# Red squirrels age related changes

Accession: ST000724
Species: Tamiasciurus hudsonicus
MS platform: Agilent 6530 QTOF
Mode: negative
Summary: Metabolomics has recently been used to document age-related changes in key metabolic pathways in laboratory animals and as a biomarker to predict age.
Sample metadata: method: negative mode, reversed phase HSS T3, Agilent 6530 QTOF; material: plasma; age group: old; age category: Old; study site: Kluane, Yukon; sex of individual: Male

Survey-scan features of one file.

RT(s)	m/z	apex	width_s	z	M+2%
1351	439.340	9.9e3	9	1	-
1351	736.550	8.2e3	3	1	-
1351	375.134	3.9e3	3	1	-
1351	400.157	3.7e3	3	-	-
1351	313.169	3.6e3	5	1	-
1351	814.530	1.8e3	2	1	-
1351	850.616	7.5e3	3	1	-
1351	363.252	6.2e3	4	1	-
1351	528.312	6.1e3	3	1	-
1351	640.293	5.7e3	3	1	14
1351	626.281	4.9e3	3	-	-
1351	612.307	4.7e3	4	-	-
1351	690.324	4.2e3	4	1	-
1351	820.519	3.8e3	3	1	29
1351	494.325	3.8e3	4	1	-
1351	924.630	2.9e3	3	-	-
1351	469.344	2.6e3	9	-	-
1351	614.311	2.5e3	3	-	-
1351	945.635	2.0e3	3	-	-
1351	863.567	1.7e3	9	1	-
1352	975.648	3.0e3	2	1	-
1352	403.309	1.3e4	3	1	39
1352	900.633	5.9e3	3	1	20
1352	414.338	2.5e3	2	-	-
1353	516.322	4.0e3	3	-	-
1353	858.532	2.9e3	8	1	-
1353	406.147	2.9e3	8	-	-
1353	786.565	1.2e4	3	1	-
1353	660.355	8.4e3	3	1	15
1353	938.646	5.4e3	2	-	-
1353	645.554	5.1e3	3	1	-
1353	435.312	5.1e3	6	-	-
1353	664.295	2.9e3	3	-	-
1353	407.288	2.7e3	4	-	-
1353	392.168	2.3e3	7	-	-
1353	854.552	2.1e3	4	-	-
1353	325.271	1.9e3	6	-	-
1353	474.209	1.8e3	4	-	-
1353	215.165	1.7e3	4	-	-
1354	413.265	1.1e4	3	1	-
